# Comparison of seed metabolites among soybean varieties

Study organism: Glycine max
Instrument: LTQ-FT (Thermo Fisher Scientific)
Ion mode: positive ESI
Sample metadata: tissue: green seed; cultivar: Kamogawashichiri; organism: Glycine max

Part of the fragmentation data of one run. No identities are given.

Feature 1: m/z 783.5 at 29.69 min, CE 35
    651.0:148
    633.0:540
    615.4:1000
    597.3:205
    457.2:742
    439.4:516
    421.4:200

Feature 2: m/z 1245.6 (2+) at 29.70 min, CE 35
    1876.4:42
    1717.5:46
    1555.7:61
    1376.4:62
    1306.5:96
    1212.2:51
    1178.7:443
    1178.0:458
    1169.4:77
    1157.0:236
    1112.9:57
    1094.8:100
    1094.1:216
    1076.9:60
    938.4:56
    937.1:56
    919.1:196
    901.2:89
    783.2:133
    765.0:110
    632.9:265
    615.3:1000
    597.3:241
    579.4:94
    457.2:341
    439.4:323
    421.5:362
    419.3:79

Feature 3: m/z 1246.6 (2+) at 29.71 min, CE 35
    1179.2:400
    1178.4:150
    1170.5:74
    1169.6:283
    1156.8:106
    1155.7:93
    1112.7:129
    1111.5:73
    1095.2:154
    1094.6:202
    1093.4:97
    1068.7:181
    937.9:91
    937.0:484
    783.3:106
    782.6:73
    728.8:105
    711.4:139
    650.8:112
    634.1:113
    632.9:789
    616.4:104
    615.3:1000
    597.4:287
    579.5:188
    457.3:815
    439.3:270
    421.4:437

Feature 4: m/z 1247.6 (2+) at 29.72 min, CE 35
    1706.9:101
    1179.9:253
    1178.8:426
    1170.3:158
    1169.6:182
    1161.0:88
    1113.1:110
    1095.8:141
    1094.8:114
    1093.5:73
    1068.9:84
    938.2:62
    936.8:509
    919.9:63
    783.0:100
    747.3:60
    651.1:135
    633.1:535
    616.1:293
    615.2:1000
    598.4:132
    597.3:347
    579.4:61
    458.3:196
    457.2:361
    440.5:91
    439.3:435
    421.4:312

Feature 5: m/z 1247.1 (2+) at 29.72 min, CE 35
    1718.2:80
    1180.0:90
    1179.1:512
    1170.1:283
    1169.2:74
    1156.9:122
    1112.9:114
    1095.0:396
    1094.1:84
    937.1:198
    936.5:180
    783.2:67
    764.9:93
    746.8:71
    711.2:79
    651.2:142
    632.9:306
    616.5:108
    615.3:1000
    598.3:68
    597.4:363
    580.4:80
    579.4:164
    553.1:65
    457.5:402
    456.8:143
    439.5:362
    421.2:231

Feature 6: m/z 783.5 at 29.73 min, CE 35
    651.2:85
    650.4:50
    633.2:621
    632.5:201
    615.2:899
    597.3:267
    579.4:59
    475.1:42
    474.4:43
    457.3:1000
    439.2:415
    421.5:206
    351.2:46

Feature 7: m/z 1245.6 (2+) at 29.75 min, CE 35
    1837.8:67
    1573.7:61
    1394.5:48
    1200.1:52
    1179.7:57
    1178.7:188
    1170.1:168
    1169.3:422
    1159.8:74
    1156.9:81
    1148.1:57
    1124.3:50
    1095.3:59
    1094.6:137
    1093.9:46
    975.1:52
    936.8:214
    865.1:63
    783.1:98
    764.1:51
    651.1:107
    633.2:201
    615.2:1000
    597.2:161
    579.3:76
    457.4:298
    439.3:374
    421.5:211

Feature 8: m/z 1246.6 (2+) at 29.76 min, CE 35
    1706.6:103
    1377.7:62
    1264.7:67
    1179.4:128
    1178.7:360
    1170.2:101
    1169.2:85
    1157.4:81
    1095.1:302
    1094.4:141
    1080.4:76
    937.5:73
    936.8:180
    919.5:75
    783.1:185
    650.9:151
    633.1:376
    616.1:107
    615.2:1000
    597.3:233
    579.5:78
    570.6:69
    553.3:97
    457.7:75
    457.1:368
    439.4:439
    421.4:331
    409.3:69

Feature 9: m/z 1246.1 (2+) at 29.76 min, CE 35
    1705.8:209
    1375.9:99
    1179.6:111
    1178.9:344
    1169.8:109
    1161.6:67
    1156.9:64
    1112.9:73
    1111.0:112
    1094.5:279
    1081.9:76
    1068.8:157
    937.0:415
    919.3:73
    783.0:122
    765.0:60
    632.9:238
    616.4:87
    615.3:1000
    597.4:215
    571.3:80
    552.8:85
    535.8:63
    481.5:134
    457.4:561
    439.3:267
    421.4:171
    381.4:73

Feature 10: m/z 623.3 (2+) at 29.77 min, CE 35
    757.4:66
    743.8:53
    607.4:1000
    606.8:159
    605.3:83
    593.4:100
    591.3:75
    590.3:57
    589.1:53
    584.5:68
    539.6:45
    537.5:48
    528.6:57
    450.3:135
    448.4:109
    413.3:603
    411.4:384
    395.3:60
    381.3:91
    350.6:50
    195.3:87
    190.2:64

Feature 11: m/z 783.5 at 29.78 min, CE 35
    729.2:48
    651.1:90
    633.1:669
    632.4:206
    615.4:875
    597.3:242
    579.3:53
    457.3:1000
    439.3:500
    421.4:255
    381.7:67
    351.3:52

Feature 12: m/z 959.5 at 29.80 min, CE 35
    797.1:172
    634.9:75
    617.0:365
    599.3:1000
    598.5:40
    581.4:277
    441.3:605
    423.3:437
    405.5:84
    365.4:40

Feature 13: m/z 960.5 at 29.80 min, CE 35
    798.2:50
    797.1:220
    634.9:95
    618.0:72
    617.0:399
    600.3:306
    599.2:1000
    582.4:83
    581.4:281
    500.8:42
    442.4:130
    441.3:562
    424.4:99
    423.4:458
    405.3:79

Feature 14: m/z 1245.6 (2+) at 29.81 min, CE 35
    1292.3:732
    1225.2:136
    1176.6:100
    1169.6:868
    1149.1:404
    1101.6:225
    1095.5:351
    1094.4:784
    1090.8:248
    962.1:502
    896.3:149
    789.3:120
    783.9:136
    760.1:330
    615.5:1000
    597.5:395
    579.5:583
    549.9:239
    535.5:75
    473.4:247
    457.4:232
    427.5:64
    421.8:218

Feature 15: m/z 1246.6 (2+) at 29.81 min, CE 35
    1708.8:159
    1706.9:130
    1688.8:463
    1170.9:173
    1102.7:114
    1095.0:457
    965.3:229
    937.1:177
    812.0:128
    729.3:353
    712.3:95
    633.2:343
    632.3:445
    626.4:126
    616.3:202
    615.3:1000
    597.1:99
    584.8:105
    580.4:102
    579.5:148
    458.2:100
    457.3:238
    439.2:246
    423.6:158
    421.6:190
    405.2:172
    404.4:316
    364.4:94

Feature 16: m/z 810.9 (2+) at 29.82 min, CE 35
    1223.6:43
    1222.7:106
    1221.6:151
    1166.7:69
    1165.6:167
    1164.6:317
    1066.5:59
    1065.6:127
    994.5:67
    794.2:61
    793.3:131
    788.6:170
    787.9:145
    738.0:118
    737.1:928
    736.4:770
    728.6:58
    727.7:58
    723.8:56
    722.7:242
    681.2:160
    680.1:1000
    667.1:75
    666.1:257
    421.4:41
    308.2:68

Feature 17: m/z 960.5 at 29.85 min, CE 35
    798.1:56
    797.0:242
    635.1:72
    618.2:67
    617.1:415
    616.4:58
    600.3:312
    599.3:1000
    582.5:54
    581.3:214
    442.4:115
    441.4:486
    424.4:95
    423.4:422
    405.4:96
    365.3:49

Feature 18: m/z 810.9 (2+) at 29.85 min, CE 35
    1222.6:69
    1221.6:87
    1165.6:123
    1164.6:223
    1066.5:44
    1065.6:87
    994.5:46
    793.3:79
    788.7:98
    787.8:131
    737.6:158
    736.7:1000
    727.6:55
    723.6:65
    722.7:185
    680.9:61
    680.1:619
    666.5:125
    665.9:90

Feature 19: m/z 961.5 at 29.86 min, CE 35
    798.1:106
    797.1:230
    634.9:116
    618.1:129
    617.0:458
    601.3:59
    600.3:420
    599.3:1000
    582.4:110
    581.4:276
    442.3:148
    441.3:558
    424.4:156
    423.3:457
    405.4:95

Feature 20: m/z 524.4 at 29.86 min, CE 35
    507.5:233
    506.4:1000
    184.2:371

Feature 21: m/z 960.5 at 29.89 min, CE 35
    798.2:50
    797.1:141
    635.0:124
    618.1:79
    617.0:419
    600.3:246
    599.2:1000
    582.5:74
    581.4:195
    442.3:120
    441.2:443
    424.3:79
    423.4:407
    405.3:93

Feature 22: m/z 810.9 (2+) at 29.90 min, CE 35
    1222.6:50
    1221.6:89
    1165.6:123
    1164.6:170
    1066.5:48
    1065.5:80
    994.5:41
    793.7:58
    788.7:74
    788.0:89
    737.6:196
    736.6:1000
    727.8:64
    723.5:48
    722.6:135
    680.5:395
    679.9:338
    666.1:175

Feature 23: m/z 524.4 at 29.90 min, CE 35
    507.5:271
    506.4:1000
    184.1:454

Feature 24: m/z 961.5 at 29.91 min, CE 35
    798.3:57
    797.2:248
    635.1:153
    619.1:40
    618.0:215
    617.1:532
    601.5:70
    600.4:593
    599.3:1000
    598.7:61
    582.4:112
    581.4:254
    459.2:45
    442.4:227
    441.3:652
    424.4:227
    423.4:546
    405.4:128

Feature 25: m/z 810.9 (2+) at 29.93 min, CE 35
    1222.5:51
    1221.6:95
    1166.7:66
    1165.5:152
    1164.6:200
    1066.5:45
    1065.5:91
    994.5:60
    793.6:74
    792.8:45
    788.6:104
    787.9:104
    780.5:43
    737.5:258
    736.7:1000
    727.7:46
    722.6:177
    681.0:109
    680.1:698
    666.7:143
    665.9:131

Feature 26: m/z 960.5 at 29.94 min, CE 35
    798.0:104
    797.1:258
    634.8:111
    618.3:93
    617.0:506
    600.3:405
    599.2:1000
    582.3:116
    581.3:284
    500.8:41
    442.2:125
    441.2:466
    424.4:163
    423.3:431
    421.5:45
    405.5:41
    365.2:90

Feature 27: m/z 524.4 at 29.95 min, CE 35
    507.4:255
    506.4:1000
    184.1:396

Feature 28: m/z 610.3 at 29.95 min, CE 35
    578.3:86
    577.3:240
    449.3:250
    448.2:970
    436.2:154
    399.4:45
    398.3:244
    397.3:1000
    396.4:66
    368.2:152
    366.4:45
    365.3:125
    236.1:80
    195.1:169

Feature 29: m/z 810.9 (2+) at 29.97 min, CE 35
    1222.7:68
    1221.6:83
    1165.6:129
    1164.6:194
    1066.5:40
    1065.6:68
    994.6:58
    793.4:105
    788.2:187
    737.5:234
    736.6:1000
    727.8:61
    722.6:167
    681.5:48
    680.6:420
    679.8:345
    666.2:197

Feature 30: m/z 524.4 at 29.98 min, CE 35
    507.4:259
    506.4:1000
    184.1:390

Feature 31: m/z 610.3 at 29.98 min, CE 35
    578.4:70
    577.3:219
    449.3:234
    448.2:954
    436.1:143
    398.3:228
    397.3:1000
    368.2:140
    366.4:54
    365.3:114
    236.2:80
    195.2:140

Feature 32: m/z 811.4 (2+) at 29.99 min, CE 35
    1221.6:87
    1166.7:48
    1165.6:104
    1164.5:177
    1065.5:75
    793.7:70
    788.2:177
    737.6:208
    736.6:1000
    728.1:46
    723.1:95
    722.4:65
    681.1:80
    680.1:609
    666.1:137

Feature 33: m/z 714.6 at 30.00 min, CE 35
    697.5:61
    696.4:1000
    573.5:59
    534.4:149

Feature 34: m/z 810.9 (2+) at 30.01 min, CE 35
    1223.6:42
    1222.6:91
    1221.7:137
    1166.6:75
    1165.6:164
    1164.6:229
    1066.5:90
    1065.5:123
    994.5:60
    793.6:84
    792.9:44
    789.2:83
    788.0:215
    737.2:768
    736.4:1000
    728.2:76
    723.6:62
    722.5:201
    681.2:180
    680.1:876
    666.5:121
    665.8:175
    538.2:43

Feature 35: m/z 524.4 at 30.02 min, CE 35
    507.5:285
    506.5:1000
    184.1:423

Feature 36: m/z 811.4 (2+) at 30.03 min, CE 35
    1222.6:82
    1221.7:158
    1166.5:41
    1165.6:188
    1164.6:291
    1066.5:94
    1065.5:122
    994.6:85
    794.2:84
    793.2:103
    788.6:187
    787.9:143
    738.6:53
    738.0:125
    737.1:925
    736.4:1000
    727.7:87
    723.5:77
    722.6:200
    681.1:248
    680.1:981
    666.8:60
    666.1:204

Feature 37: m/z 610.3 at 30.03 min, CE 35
    578.3:78
    577.3:197
    449.3:224
    448.3:893
    436.2:102
    398.3:236
    397.2:1000
    368.2:110
    365.2:121
    236.3:68
    195.1:153

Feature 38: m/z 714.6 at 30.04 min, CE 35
    696.4:1000
    573.5:53
    534.4:151

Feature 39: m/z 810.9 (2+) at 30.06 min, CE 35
    1222.6:77
    1221.6:161
    1166.5:64
    1165.7:205
    1164.6:369
    1066.6:128
    1065.5:151
    994.5:73
    794.2:54
    793.2:160
    788.5:225
    787.8:140
    738.0:106
    737.0:963
    736.3:918
    728.4:54
    727.8:113
    723.6:78
    722.8:214
    681.1:245
    680.1:1000
    671.5:57
    667.0:79
    666.1:366
    555.4:51
    456.2:54
    421.4:50
    308.3:60

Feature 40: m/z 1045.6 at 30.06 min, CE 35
    899.1:771
    718.7:231
    669.4:102
    616.6:86
    599.2:393
    587.0:44
    581.4:1000
    569.1:47
    511.4:303
    493.4:74
    441.3:76
    423.4:920
    421.4:89
    405.5:228
    363.4:54

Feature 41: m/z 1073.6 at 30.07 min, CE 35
    927.2:652
    926.5:180
    778.8:64
    765.0:46
    746.6:84
    669.3:168
    599.3:306
    581.5:1000
    580.8:110
    511.2:232
    423.3:884
    421.4:63
    405.4:185
    365.4:61

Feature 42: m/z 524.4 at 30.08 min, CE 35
    507.5:244
    506.4:1000
    184.1:435

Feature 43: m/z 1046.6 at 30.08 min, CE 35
    900.3:187
    899.1:1000
    763.1:59
    719.0:181
    718.3:60
    707.1:63
    670.4:66
    669.3:188
    616.8:56
    600.2:42
    599.1:296
    582.5:142
    581.4:901
    512.3:54
    511.3:292
    493.2:48
    441.1:60
    424.5:140
    423.3:696
    405.3:197

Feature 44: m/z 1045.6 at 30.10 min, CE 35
    899.1:924
    779.1:67
    736.9:40
    718.8:165
    669.5:209
    668.9:73
    599.2:342
    587.0:46
    581.3:990
    569.4:42
    511.4:313
    493.3:44
    441.0:44
    423.4:1000
    405.5:323
    365.3:90

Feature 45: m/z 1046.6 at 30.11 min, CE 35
    900.2:214
    899.0:1000
    779.0:59
    736.9:67
    718.9:187
    707.0:74
    669.2:305
    600.3:57
    599.2:333
    587.2:55
    582.4:253
    581.3:882
    512.5:70
    511.3:289
    493.3:85
    441.4:60
    424.5:123
    423.3:807
    405.4:227
    365.3:43

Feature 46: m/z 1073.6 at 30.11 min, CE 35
    927.2:686
    926.6:48
    764.6:41
    746.9:86
    735.0:47
    669.4:122
    599.5:137
    598.8:61
    581.3:1000
    511.2:166
    423.4:878
    405.3:162
    365.3:45

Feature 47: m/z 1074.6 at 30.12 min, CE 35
    928.1:239
    927.1:1000
    763.0:42
    747.0:158
    746.3:98
    735.1:58
    687.1:49
    669.3:156
    617.2:65
    599.2:255
    586.9:42
    582.4:275
    581.3:978
    511.3:164
    424.4:151
    423.3:815
    421.5:52
    405.4:252
    365.6:40

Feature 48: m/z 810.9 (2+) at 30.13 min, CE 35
    1223.7:42
    1222.7:100
    1221.6:148
    1166.6:80
    1165.6:166
    1164.6:319
    1066.6:99
    1065.6:170
    994.6:76
    794.2:41
    793.2:125
    789.1:50
    788.2:327
    738.2:55
    737.1:994
    736.4:923
    727.8:132
    723.2:147
    722.4:154
    681.1:189
    680.1:1000
    671.3:43
    667.1:78
    666.1:297

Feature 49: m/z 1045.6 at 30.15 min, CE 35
    899.0:810
    736.7:43
    719.2:85
    718.6:66
    669.3:255
    599.4:289
    598.5:43
    587.1:43
    581.3:1000
    511.3:308
    493.3:60
    441.3:64
    423.4:857
    421.4:52
    405.5:227
    365.5:67

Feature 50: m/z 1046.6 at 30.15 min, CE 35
    900.1:206
    899.1:1000
    763.0:56
    745.3:42
    736.9:87
    718.8:221
    706.9:54
    670.3:97
    669.1:170
    617.1:45
    600.3:81
    599.3:263
    598.6:91
    587.1:61
    582.4:210
    581.3:951
    511.3:339
    493.3:53
    441.4:44
    424.5:140
    423.4:816
    421.4:44
    406.4:47
    405.3:186

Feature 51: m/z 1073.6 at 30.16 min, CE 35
    927.0:506
    779.2:41
    763.0:78
    746.5:100
    669.5:130
    599.2:244
    581.4:1000
    551.2:64
    511.2:240
    493.4:54
    423.4:772
    405.4:156
    365.4:43
